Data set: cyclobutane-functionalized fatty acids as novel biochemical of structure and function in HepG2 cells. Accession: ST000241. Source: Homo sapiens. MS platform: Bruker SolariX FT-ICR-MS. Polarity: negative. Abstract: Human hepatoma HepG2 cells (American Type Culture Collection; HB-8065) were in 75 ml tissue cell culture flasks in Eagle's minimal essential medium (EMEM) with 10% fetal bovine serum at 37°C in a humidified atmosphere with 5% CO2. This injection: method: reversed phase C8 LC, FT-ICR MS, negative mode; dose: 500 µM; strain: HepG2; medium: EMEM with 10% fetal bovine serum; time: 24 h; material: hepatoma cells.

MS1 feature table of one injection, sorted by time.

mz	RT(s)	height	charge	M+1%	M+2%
804.555	1452	9.7e4	-	-	-
257.854	1453	6.7e4	-	-	-
269.515	1456	9.1e4	-	-	-
429.777	1457	5.8e4	-	-	-
1746.976	1459	1.3e5	-	-	-
981.098	1459	1.1e5	-	-	-
749.497	1460	1.1e5	-	-	-
1695.973	1461	1.0e5	-	-	-
245.506	1462	1.1e5	3	65	-
706.323	1463	1.2e5	-	-	-
442.768	1466	1.1e5	2	75	-
177.120	1467	1.1e5	-	-	-
835.489	1469	1.3e5	-	-	-
278.522	1470	8.3e4	-	-	-
862.564	1472	8.9e4	-	-	-
832.491	1472	7.2e4	-	-	-
430.785	1474	7.0e4	-	-	-
808.575	1475	6.7e4	-	-	-
697.286	1475	1.3e5	-	-	-
796.494	1476	1.0e5	-	-	-
713.272	1477	8.3e4	-	-	-
237.505	1477	5.4e4	-	-	-
724.475	1478	1.3e5	-	-	-
1722.989	1484	9.4e4	-	-	-
826.517	1484	1.1e5	-	-	-
747.519	1484	9.3e4	-	-	-
900.541	1485	1.3e5	-	-	-
751.493	1486	1.1e5	-	-	-
685.466	1487	1.2e5	-	-	-
849.526	1487	1.1e5	-	-	-
861.490	1487	1.1e5	-	-	-
417.274	1488	6.2e4	-	-	-
381.262	1489	6.2e4	-	-	-
1039.607	1492	1.3e5	-	-	-
732.463	1492	9.8e4	-	-	-
747.574	1492	9.1e4	-	-	-
394.270	1492	8.4e4	-	-	-
685.490	1493	9.7e4	-	-	-
775.513	1494	1.3e5	-	-	-
249.532	1494	6.5e4	-	-	-
711.505	1496	1.1e5	-	-	-
671.451	1497	1.1e5	-	-	-
832.585	1498	1.1e5	-	-	-
1679.014	1499	1.4e5	-	-	-
814.518	1499	8.6e4	-	-	-
700.476	1500	1.3e5	-	-	-
582.487	1501	1.0e5	-	-	-
275.531	1501	7.3e4	-	-	-
443.776	1502	1.3e5	-	-	-
177.523	1502	1.1e5	-	-	-
194.176	1502	1.0e5	-	-	-
826.516	1502	9.8e4	-	-	-
851.539	1502	9.2e4	-	-	-
599.489	1504	1.3e5	-	-	-
891.551	1504	1.2e5	-	-	-
981.097	1504	1.2e5	-	-	-
669.057	1507	8.0e4	-	-	-
806.474	1509	1.1e5	-	-	-
405.273	1509	7.9e4	-	-	-
848.521	1510	1.1e5	-	-	-
854.558	1510	1.4e5	-	-	-
813.516	1512	1.4e5	-	-	-
147.709	1512	1.1e5	-	-	-
369.249	1513	1.3e5	-	-	-
1602.989	1514	1.4e5	-	-	-
738.542	1514	1.3e5	-	-	-
1469.030	1515	1.4e5	-	-	-
1529.906	1515	1.3e5	-	-	-
661.491	1515	1.3e5	-	-	-
1630.014	1515	1.3e5	-	-	-
254.852	1515	1.2e5	-	-	-
832.585	1515	1.2e5	-	-	-
501.380	1515	6.5e4	-	-	-
788.569	1516	1.3e5	-	-	-
249.198	1516	1.3e5	-	-	-
1470.985	1517	1.4e5	-	-	-
255.520	1517	1.3e5	-	-	-
510.055	1517	1.0e5	3	87	-
1507.982	1518	8.9e4	-	-	-
153.113	1518	6.5e4	-	-	-
581.515	1519	1.3e5	-	-	-
253.514	1520	1.1e5	-	-	-
798.507	1525	1.3e5	-	-	-
748.495	1525	1.1e5	-	-	-
716.480	1527	1.3e5	-	-	-
1418.012	1527	1.3e5	-	-	-
249.532	1527	6.1e4	-	-	-
1419.968	1527	1.2e5	-	-	-
262.186	1527	1.1e5	-	-	-
714.558	1527	9.1e4	-	-	-
1578.992	1528	1.2e5	-	-	-
714.436	1528	8.9e4	-	-	-
357.249	1529	1.2e5	-	-	-
1050.640	1530	1.2e5	-	-	-
1632.028	1531	1.3e5	-	-	-
142.908	1531	1.0e5	-	-	-
714.541	1532	1.3e5	-	-	-
824.522	1534	1.3e5	-	-	-
832.585	1535	1.1e5	-	-	-
250.850	1535	7.3e4	-	-	-
